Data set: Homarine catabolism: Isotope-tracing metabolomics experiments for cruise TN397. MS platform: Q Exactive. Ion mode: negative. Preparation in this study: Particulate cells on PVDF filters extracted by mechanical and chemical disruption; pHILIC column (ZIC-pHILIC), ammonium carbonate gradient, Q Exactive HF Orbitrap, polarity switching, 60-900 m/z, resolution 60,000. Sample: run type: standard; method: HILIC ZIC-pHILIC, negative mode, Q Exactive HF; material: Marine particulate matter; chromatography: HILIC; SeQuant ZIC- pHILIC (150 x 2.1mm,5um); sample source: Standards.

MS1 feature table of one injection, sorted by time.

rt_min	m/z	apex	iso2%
14.65	95.060	4.2e4	-
14.65	114.055	3.9e4	-
14.68	228.070	5.9e4	-
14.68	191.093	5.1e4	-
14.70	214.081	9.3e4	-
14.71	611.145	2.3e5	-
14.71	174.078	5.6e4	-
14.73	355.026	4.1e4	-
14.74	96.969	4.4e5	-
14.74	344.040	1.9e5	-
14.74	98.966	1.7e5	-
14.74	61.036	1.3e5	-
14.74	84.019	8.6e4	-
14.74	161.082	6.4e4	-
14.74	97.958	5.6e4	-
14.74	191.057	4.7e4	-
14.74	151.062	3.7e4	-
14.74	158.071	3.7e4	-
14.76	122.035	3.3e5	-
14.76	689.088	1.8e5	-
14.76	152.917	1.0e5	-
14.76	160.062	6.2e4	-
14.76	91.039	4.9e4	-
14.76	228.089	4.4e4	-
14.76	176.082	3.9e4	-
14.76	99.055	3.7e4	-
14.77	84.008	1.4e5	-
14.77	103.998	4.2e4	-
14.77	178.061	3.9e4	-
14.77	115.006	3.8e4	-
14.79	193.073	4.1e4	-
14.79	94.992	3.9e4	-
14.80	162.078	4.2e4	-
14.82	76.987	4.4e5	-
14.82	136.939	3.1e5	-
14.82	98.955	2.7e5	-
14.82	61.001	2.6e5	-
14.82	118.941	7.4e4	-
14.82	210.908	5.5e4	-
14.82	78.918	5.5e4	-
14.82	201.078	5.5e4	-
14.82	216.897	4.7e4	-
14.83	138.937	6.1e4	-
14.85	115.050	4.9e4	-
14.85	159.030	4.6e4	-
14.85	252.921	4.6e4	-
14.85	148.062	4.5e4	-
14.87	176.932	4.6e4	-
14.87	237.124	4.5e4	-
14.88	157.011	7.0e4	-
14.91	122.035	2.9e5	-
14.91	184.985	6.4e4	-
14.93	215.009	4.5e4	-
14.93	115.003	4.3e4	-
14.93	226.898	3.9e4	-
14.94	68.024	5.1e4	-
14.94	132.019	4.2e4	-
14.96	61.027	8.5e4	-
14.96	171.138	4.4e4	-
14.97	194.930	7.1e4	-
14.97	103.998	4.3e4	-
14.97	142.040	3.9e4	-
14.97	227.058	3.9e4	-
14.99	194.905	4.5e4	-
14.99	99.055	3.7e4	-
15.00	96.969	4.0e5	-
15.00	122.035	2.6e5	-
15.00	107.043	2.0e5	-
15.00	98.966	1.4e5	-
15.00	94.963	5.7e4	-
15.00	156.056	4.5e4	-
15.00	93.020	4.3e4	-
15.00	99.008	3.7e4	-
15.04	156.942	4.3e4	-
15.04	115.050	4.0e4	-
15.08	88.987	7.7e4	-
15.08	201.078	4.2e4	-
15.08	178.062	4.0e4	-
15.10	122.035	2.8e5	-
15.10	115.014	4.3e4	-
15.10	164.082	3.6e4	-
15.11	214.080	8.6e4	-
15.11	102.055	6.1e4	-
15.11	191.093	4.4e4	-
15.13	117.018	1.1e5	-
15.13	171.138	5.7e4	-
15.16	61.017	3.9e5	-
15.16	216.089	4.3e4	-
15.18	76.987	2.1e5	-
15.18	204.089	4.3e4	-
15.18	210.078	3.9e4	-
15.19	142.040	4.1e4	-
15.25	207.953	4.3e4	-
15.28	61.001	3.1e5	-
15.30	93.972	4.1e4	-
15.30	199.170	3.6e4	-
15.32	84.008	1.6e5	-
15.32	61.037	6.3e4	-
15.32	93.000	3.9e4	-
15.33	166.965	1.6e5	-
